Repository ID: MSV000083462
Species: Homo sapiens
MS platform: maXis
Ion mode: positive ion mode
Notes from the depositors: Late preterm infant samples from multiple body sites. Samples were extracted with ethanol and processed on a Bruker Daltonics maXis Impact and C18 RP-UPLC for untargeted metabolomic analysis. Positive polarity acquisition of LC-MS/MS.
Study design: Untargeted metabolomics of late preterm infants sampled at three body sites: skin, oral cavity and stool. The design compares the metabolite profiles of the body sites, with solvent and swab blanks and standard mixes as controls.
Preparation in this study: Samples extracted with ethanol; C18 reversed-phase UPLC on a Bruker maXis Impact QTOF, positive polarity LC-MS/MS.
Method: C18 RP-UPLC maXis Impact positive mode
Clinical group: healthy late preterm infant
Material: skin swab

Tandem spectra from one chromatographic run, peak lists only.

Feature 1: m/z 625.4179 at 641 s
mzs: [331.9542, 393.9707, 413.9775, 415.9717, 455.9879, 475.9944, 477.9891, 540.0065, 541.0099, 558.0182, 622.0294, 623.0323]
intensities: [14, 23, 14, 15, 21, 25, 42, 114, 21, 39, 999, 246]

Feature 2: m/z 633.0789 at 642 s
mzs: [174.0724, 247.0486, 268.8712, 270.8708, 286.8823, 288.8823, 505.3350, 563.3776, 629.0892, 629.4302, 629.7624, 630.0996, 630.4345, 630.7767]
intensities: [43, 38, 69, 53, 117, 69, 41, 52, 143, 999, 763, 323, 98, 42]

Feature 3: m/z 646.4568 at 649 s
mzs: [99.0800, 117.0917, 203.0913, 313.1954, 337.1064, 380.2485, 389.2534, 409.2680, 438.2887, 447.2944, 496.3192, 505.3376, 563.3781, 621.4203]
intensities: [217, 357, 228, 218, 999, 349, 318, 190, 267, 425, 232, 443, 298, 251]

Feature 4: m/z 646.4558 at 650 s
mzs: [174.0699, 203.0936, 232.1146, 337.1056, 351.2231, 380.2433, 389.2484, 409.2679, 409.7708, 438.2880, 447.2989, 505.3371, 525.3504, 621.4172]
intensities: [384, 297, 289, 999, 386, 399, 312, 611, 386, 768, 515, 297, 326, 584]

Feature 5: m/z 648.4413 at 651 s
mzs: [117.0920, 186.1252, 337.1051, 338.1076, 380.2437, 389.2508, 438.2898, 447.2898, 467.3098, 496.3281, 505.3357, 563.3789, 621.4259, 648.4416]
intensities: [20, 21, 132, 18, 28, 36, 30, 33, 25, 22, 30, 36, 22, 999]

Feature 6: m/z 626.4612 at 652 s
mzs: [393.9683, 394.9742, 456.9911, 476.9962, 477.9925, 478.9932, 540.0070, 541.0101, 542.0128, 559.0211, 622.0277, 623.0324, 623.3777, 624.0342]
intensities: [13, 23, 20, 22, 24, 36, 18, 126, 20, 42, 33, 999, 12, 253]

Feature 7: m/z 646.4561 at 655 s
mzs: [174.0730, 337.1053, 351.2255, 380.2445, 389.2536, 409.2724, 438.2870, 447.2919, 467.3097, 467.8090, 496.3318, 505.3367, 563.3738, 621.4167]
intensities: [524, 999, 374, 575, 779, 753, 676, 739, 589, 471, 480, 971, 722, 636]

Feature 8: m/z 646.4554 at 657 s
mzs: [117.0927, 186.1218, 337.1057, 371.2394, 380.2422, 389.2503, 409.2699, 438.2893, 447.2910, 467.3114, 496.3271, 505.3371, 563.3781, 621.4152]
intensities: [327, 297, 999, 320, 418, 536, 546, 712, 672, 698, 311, 433, 603, 675]

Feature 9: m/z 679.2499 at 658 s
mzs: [288.8806, 290.8745, 337.1051, 338.1086, 365.1353, 366.1390, 367.1433, 677.4099]
intensities: [45, 32, 471, 107, 999, 306, 38, 52]

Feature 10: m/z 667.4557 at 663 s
mzs: [175.1338, 380.2377, 389.2513, 409.2651, 409.7652, 438.2820, 447.2961, 496.3322, 496.8335, 503.3191, 505.3425, 583.9001, 621.4246, 667.4533]
intensities: [27, 37, 47, 36, 29, 26, 30, 36, 26, 39, 44, 27, 29, 999]

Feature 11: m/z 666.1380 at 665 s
mzs: [117.0908, 371.2418, 380.2415, 380.7464, 389.2545, 409.2678, 438.2869, 447.2932, 467.3138, 496.3360, 505.3362, 554.3670, 563.3826, 621.4219]
intensities: [539, 512, 843, 536, 689, 999, 922, 588, 582, 861, 683, 622, 732, 984]

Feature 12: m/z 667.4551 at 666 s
mzs: [117.0910, 380.2448, 389.2503, 409.2681, 409.7687, 438.2938, 447.2889, 467.3134, 467.8178, 496.3282, 505.3354, 563.3761, 621.4193, 667.4542]
intensities: [32, 37, 43, 56, 22, 39, 38, 38, 27, 30, 48, 45, 35, 999]
